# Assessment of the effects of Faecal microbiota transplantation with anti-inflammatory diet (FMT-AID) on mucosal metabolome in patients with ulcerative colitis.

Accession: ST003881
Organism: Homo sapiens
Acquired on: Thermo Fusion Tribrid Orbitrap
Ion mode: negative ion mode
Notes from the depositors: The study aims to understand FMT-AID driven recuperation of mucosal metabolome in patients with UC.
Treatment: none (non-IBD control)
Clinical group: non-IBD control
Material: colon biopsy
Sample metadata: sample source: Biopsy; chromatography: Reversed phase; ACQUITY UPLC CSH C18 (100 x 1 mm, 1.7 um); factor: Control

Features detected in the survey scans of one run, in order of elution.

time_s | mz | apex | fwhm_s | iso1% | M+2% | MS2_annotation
49 | 164.8361 | 1.7e5 | 7 | - | - |
49 | 155.8656 | 1.6e5 | 16 | - | - |
49 | 220.9430 | 1.1e5 | 9 | - | - |
49 | 209.0668 | 1.0e5 | 9 | - | - |
49 | 201.0349 | 1.0e5 | 5 | - | - |
51 | 197.8081 | 1.0e7 | 9 | 2 | 48 |
51 | 195.8112 | 8.2e6 | 9 | - | - |
51 | 96.9695 | 7.5e6 | 14 | 0 | 1 | H2O4P-
51 | 171.0430 | 2.8e6 | 10 | 6 | 34 |
51 | 201.8020 | 9.9e5 | 11 | - | - |
51 | 425.0810 | 8.6e5 | 5 | 12 | 7 |
51 | 181.0718 | 8.5e5 | 7 | 5 | - |
51 | 209.0303 | 6.9e5 | 17 | 8 | - | C6H9O8-
51 | 142.9750 | 6.4e5 | 19 | - | - |
51 | 193.8157 | 4.9e5 | 9 | - | - |
51 | 289.0698 | 3.3e5 | 7 | - | - |
51 | 601.1395 | 3.2e5 | 9 | 19 | - |
51 | 539.1389 | 3.2e5 | 7 | 23 | 27 |
51 | 523.0580 | 3.2e5 | 5 | - | - |
51 | 132.0124 | 2.3e5 | 9 | - | - |
51 | 105.0192 | 1.7e5 | 19 | - | - |
51 | 549.1679 | 1.6e5 | 5 | - | - |
51 | 351.0701 | 1.6e5 | 5 | - | - |
51 | 196.8115 | 1.5e5 | 9 | 20 | - |
51 | 241.0122 | 1.5e5 | 12 | - | - |
51 | 299.0986 | 1.4e5 | 5 | - | - |
51 | 253.0502 | 1.3e5 | 19 | - | - |
52 | 259.0226 | 2.4e6 | 24 | 7 | 5 |
52 | 80.9746 | 1.6e6 | 12 | - | - |
52 | 132.9462 | 1.2e6 | 26 | - | - |
52 | 308.0989 | 1.1e6 | 16 | 12 | 2 | C11H18NO9-
52 | 289.0333 | 2.6e5 | 23 | - | - |
52 | 273.0383 | 1.4e5 | 24 | - | - |
52 | 333.0594 | 1.2e5 | 23 | - | - |
54 | 194.9466 | 4.6e6 | 14 | - | - |
54 | 176.9360 | 1.8e6 | 14 | - | - |
54 | 292.9237 | 1.2e6 | 12 | - | - |
54 | 78.9589 | 1.0e6 | 32 | - | - |
54 | 356.9996 | 8.1e5 | 12 | 7 | 3 | C6H15O13P2-
54 | 229.0120 | 5.0e5 | 32 | 5 | - | C5H10O8P-
54 | 307.0075 | 4.6e5 | 11 | 6 | - | C6H12O12P-
54 | 196.8949 | 4.5e5 | 12 | - | - |
54 | 288.9969 | 4.1e5 | 11 | 7 | - | C6H10O11P-
54 | 168.9907 | 3.8e5 | 28 | 3 | - |
54 | 406.0758 | 3.6e5 | 12 | - | - |
54 | 216.9286 | 2.8e5 | 14 | - | - |
54 | 259.0137 | 2.4e5 | 23 | 6 | - |
54 | 326.9891 | 1.6e5 | 14 | - | - |
54 | 412.8825 | 1.5e5 | 12 | - | - |
56 | 134.8945 | 9.0e5 | 14 | - | - |
56 | 110.9851 | 7.6e5 | 37 | - | - |
56 | 134.9432 | 4.6e5 | 21 | - | - |
56 | 96.9601 | 4.0e5 | 23 | - | - |
56 | 178.9516 | 3.8e5 | 21 | - | - |
56 | 82.9718 | 3.6e5 | 40 | - | - |
56 | 300.0492 | 2.5e5 | 35 | 9 | - |
56 | 266.9679 | 2.5e5 | 12 | - | - |
56 | 314.9056 | 2.5e5 | 12 | - | - |
56 | 208.9623 | 1.9e5 | 23 | - | - |
56 | 245.0434 | 1.9e5 | 32 | 9 | - |
56 | 194.9375 | 1.5e5 | 12 | - | - |
56 | 276.9287 | 1.0e5 | 12 | - | - |
56 | 135.8947 | 1.0e5 | 14 | - | - |
58 | 96.9695 | 7.6e6 | 19 | 0 | 1 | H2O4P-
58 | 80.9746 | 1.6e6 | 16 | - | - |
58 | 136.8916 | 2.9e5 | 14 | - | - |
58 | 257.8113 | 2.0e5 | 14 | - | - |
58 | 259.8084 | 1.9e5 | 14 | - | - |
58 | 294.9992 | 1.2e5 | 25 | - | - |
58 | 221.8345 | 1.0e5 | 37 | - | - |
59 | 230.9913 | 4.3e5 | 7 | - | - | C4H8O9P-
59 | 275.0218 | 2.1e5 | 5 | - | - |
59 | 252.9733 | 1.9e5 | 5 | - | - |
61 | 135.0309 | 2.6e6 | 9 | - | - |
61 | 115.0036 | 6.5e5 | 9 | 4 | - |
61 | 146.0458 | 5.0e5 | 7 | - | - |
61 | 134.0175 | 4.6e5 | 9 | - | - |
61 | 257.8793 | 1.2e5 | 12 | - | - |
63 | 89.0243 | 6.6e6 | 11 | 3 | - |
63 | 322.0448 | 2.2e6 | 7 | 10 | - |
63 | 420.0217 | 6.6e5 | 7 | 9 | - | C9H16N3O12P2-
63 | 111.0199 | 5.4e5 | 7 | 4 | - |
63 | 249.0032 | 4.5e5 | 5 | - | - | C5H6N4O6P-
63 | 171.0078 | 4.3e5 | 5 | - | - |
63 | 183.0160 | 3.6e5 | 12 | - | - |
63 | 128.0352 | 2.7e5 | 7 | - | - |
63 | 187.0013 | 2.6e5 | 34 | - | - | C3H8O7P-
63 | 350.1095 | 2.0e5 | 7 | - | - |
63 | 152.0294 | 1.8e5 | 7 | - | - |
63 | 233.0082 | 1.0e5 | 9 | - | - |
65 | 279.0392 | 3.8e6 | 11 | 10 | 31 |
65 | 91.0035 | 3.4e6 | 11 | - | - |
65 | 243.0624 | 6.8e5 | 11 | 9 | - |
65 | 325.0445 | 1.5e5 | 11 | - | - |
65 | 333.0943 | 1.0e5 | 11 | - | - |
67 | 341.0393 | 1.2e6 | 11 | 9 | - |
67 | 289.0681 | 6.4e5 | 11 | 9 | - |
67 | 155.0114 | 2.4e5 | 37 | - | - | C3H8O5P-
68 | 80.9746 | 1.3e6 | 43 | 1 | - |
68 | 154.9282 | 3.2e5 | 46 | - | - |
